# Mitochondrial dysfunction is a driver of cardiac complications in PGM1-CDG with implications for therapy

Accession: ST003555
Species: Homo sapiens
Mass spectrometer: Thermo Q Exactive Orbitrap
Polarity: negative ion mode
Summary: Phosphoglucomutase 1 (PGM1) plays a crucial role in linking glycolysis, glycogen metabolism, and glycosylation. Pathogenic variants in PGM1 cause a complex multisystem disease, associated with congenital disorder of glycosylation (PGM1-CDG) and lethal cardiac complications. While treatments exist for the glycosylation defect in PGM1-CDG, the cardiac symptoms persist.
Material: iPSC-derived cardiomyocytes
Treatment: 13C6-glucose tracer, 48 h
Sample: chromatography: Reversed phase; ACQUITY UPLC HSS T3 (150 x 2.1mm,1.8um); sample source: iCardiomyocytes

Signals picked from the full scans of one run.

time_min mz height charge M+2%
9.50 105.019 6.0e5 - -
9.56 87.009 1.6e7 - -
9.56 428.042 7.2e5 - -
9.56 307.074 6.3e5 - -
9.57 78.919 8.6e5 - -
9.58 91.031 3.4e6 - -
9.62 91.031 2.9e6 - -
9.62 306.083 5.6e5 - -
9.63 426.035 1.0e6 1 -
9.64 406.060 3.7e6 - -
9.67 99.009 1.1e6 - -
9.68 407.063 1.4e6 - -
9.69 409.070 7.3e5 - -
9.69 100.004 6.2e5 - -
9.70 130.944 7.5e6 - -
9.70 404.053 4.7e6 - -
9.70 220.093 2.9e6 1 -
9.70 272.088 1.5e6 - -
9.70 333.074 1.3e6 1 13
9.70 274.095 1.1e6 - -
9.70 304.060 8.6e5 - -
9.70 360.122 8.3e5 1 -
9.70 362.129 6.2e5 - -
9.70 615.167 4.5e6 1 -
9.70 617.174 4.1e6 - -
9.70 618.177 2.7e6 - -
9.70 408.066 1.6e6 - -
9.70 637.149 1.1e6 1 -
9.70 354.060 6.4e5 - -
9.70 640.159 6.1e5 - -
9.71 613.161 3.0e6 1 -
9.71 332.071 2.8e6 - -
9.71 619.181 2.2e6 1 -
9.71 312.085 2.1e6 - -
9.71 307.074 9.7e5 - -
9.71 406.001 8.8e5 1 -
9.72 328.057 8.6e6 1 -
9.72 330.064 6.4e6 1 -
9.72 405.056 1.2e6 - -
9.72 639.156 9.1e5 - -
9.72 408.008 6.2e5 1 -
9.73 115.921 1.6e7 - -
9.73 635.142 6.8e5 - -
9.73 338.065 5.9e5 - -
9.74 91.031 2.0e6 - -
9.74 356.067 6.0e5 - -
9.74 362.993 5.7e5 - -
9.76 95.952 5.2e5 - -
9.79 110.985 5.4e6 - -
9.80 149.056 4.7e6 1 24
9.80 146.046 3.1e6 - -
9.80 98.025 8.6e5 - -
9.82 148.053 8.3e5 - -
9.83 75.009 3.1e6 - -
9.84 171.030 1.7e6 - -
9.85 216.854 6.7e5 - -
9.85 234.872 6.1e5 - -
9.85 192.988 5.3e5 - -
9.86 155.002 7.8e6 - -
9.86 160.062 7.6e6 - -
9.86 208.950 7.3e5 - -
9.87 238.870 7.1e5 - -
9.89 162.068 2.5e6 - -
9.89 206.967 1.6e6 - -
9.89 217.003 1.4e6 - -
9.89 116.035 9.8e5 - -
9.89 346.295 5.7e5 1 -
9.89 222.999 5.6e5 - -
9.90 160.062 8.3e6 1 -
9.90 117.929 4.5e6 - -
9.90 178.973 4.4e6 - -
9.90 184.986 8.3e5 - -
9.90 260.975 5.6e5 - -
9.91 300.127 1.1e6 1 -
9.91 240.871 9.8e5 - -
9.91 317.976 7.7e5 - -
9.92 114.934 2.0e6 - -
9.93 130.944 1.1e7 - -
9.93 156.991 1.3e6 - -
9.93 201.025 1.2e6 - -
9.93 118.927 1.1e6 - -
9.98 181.947 1.8e6 - -
9.99 177.012 1.0e6 - -
10.01 159.965 1.8e6 - -
10.03 237.950 1.0e6 - -
10.05 143.991 4.6e6 - -
10.06 130.944 9.8e6 - -
10.06 188.018 1.1e6 - -
10.10 103.040 1.6e7 - -
10.14 130.944 9.4e6 - -
10.14 124.984 4.1e6 - -
10.14 376.208 5.9e5 - -
10.15 161.914 1.0e7 - -
10.15 146.966 7.8e6 - -
10.15 171.986 3.6e6 - -
10.15 326.192 2.5e6 1 -
10.15 162.914 1.2e6 1 -
10.16 90.019 9.5e6 - -
10.18 159.919 5.5e5 - -
10.21 234.028 7.4e5 - -
10.21 229.012 5.9e5 - -
10.24 133.061 2.7e6 1 -
10.24 130.051 2.6e6 1 14
10.24 135.068 1.5e6 - -
10.25 130.944 1.0e7 - -
10.25 91.050 5.9e5 - -
10.26 103.040 1.7e7 - -
10.26 174.996 3.5e6 - -
10.32 205.042 5.6e5 - -
10.33 130.944 9.8e6 - -
10.35 147.978 5.3e5 - -
10.36 202.023 7.2e5 - -
10.38 209.978 2.2e6 - -
10.38 187.996 1.7e6 - -
10.38 216.048 1.1e6 - -
10.38 254.025 6.7e5 - -
10.39 130.944 1.1e7 - -
10.39 203.027 6.7e6 1 -
10.39 110.976 2.0e6 - -
10.40 89.016 5.9e6 1 2
10.41 672.135 2.8e6 1 13
10.41 662.102 1.7e6 1 37
10.41 671.132 1.2e6 - -
10.41 666.115 1.1e6 2 -
10.41 665.112 9.7e5 - -
10.42 667.118 5.5e6 1 24
10.42 259.022 1.5e6 1 -
10.42 667.620 7.0e5 - -
10.42 668.623 5.6e5 - -
10.43 122.045 5.4e5 - -
10.43 249.144 5.1e5 - -
10.45 172.022 9.0e6 - -
10.45 186.007 1.1e6 - -
10.46 200.017 5.0e6 - -
10.46 90.020 7.8e5 - -
10.47 90.020 7.2e5 - -
10.50 158.893 6.7e5 - -
10.51 130.944 1.2e7 - -
10.51 199.038 1.3e6 - -
10.51 202.048 7.9e5 - -
10.54 115.040 3.0e6 - -
10.56 117.929 4.4e6 - -
10.56 161.894 7.6e5 - -
10.62 194.095 9.9e5 - -
10.62 138.067 9.1e5 - -
10.62 198.905 5.6e5 - -
10.63 172.001 7.4e5 - -
10.64 168.991 8.0e5 - -
10.65 121.029 4.2e6 - -
10.65 204.904 9.6e5 - -
10.65 159.103 7.8e5 - -
10.65 237.871 6.7e5 - -
10.65 202.903 6.5e5 - -
10.66 158.893 6.8e5 - -
10.67 99.926 2.8e6 - -
10.67 201.904 6.1e5 - -
10.70 155.002 9.9e6 - -
10.70 158.893 6.6e5 - -
10.74 122.025 4.8e6 1 -
10.74 132.923 4.3e6 - -
10.74 160.893 1.3e6 - -
10.74 72.993 1.0e6 - -
10.74 134.047 9.8e5 - -
10.74 136.040 8.1e5 - -
10.75 130.944 1.4e7 - -
10.75 100.934 6.8e6 - -
10.75 185.043 3.5e6 - -
10.75 94.030 2.2e6 - -
10.75 223.020 2.1e6 - -
10.75 162.893 2.0e6 - -
10.75 145.062 1.7e6 - -
10.75 213.038 1.3e6 1 -
10.75 159.894 1.3e6 - -
10.75 156.895 1.2e6 - -
10.75 162.020 8.2e5 - -
10.75 158.893 7.4e5 - -
10.75 168.067 6.2e5 - -
10.76 127.001 2.1e6 - -
10.76 164.895 7.5e5 - -
10.81 251.015 1.0e6 - -
10.81 158.893 7.0e5 - -
10.85 193.082 1.5e6 - -
10.85 170.015 5.0e5 - -
10.86 96.970 1.6e7 - -
10.89 155.002 9.5e6 - -
10.90 295.042 7.0e6 1 8
10.94 130.944 1.3e7 - -
10.94 174.908 5.5e5 - -
10.95 169.012 9.9e6 - -
11.04 197.007 3.7e6 - -
11.07 182.997 8.5e5 - -
11.08 130.944 1.3e7 - -
11.08 155.002 9.1e6 - -
11.11 100.934 6.5e6 - -
11.13 158.893 6.3e5 - -
11.18 166.082 1.9e6 - -
11.18 163.072 6.8e5 - -
11.20 96.970 1.3e7 - -
11.24 353.161 6.4e5 - -
11.25 158.893 6.1e5 - -
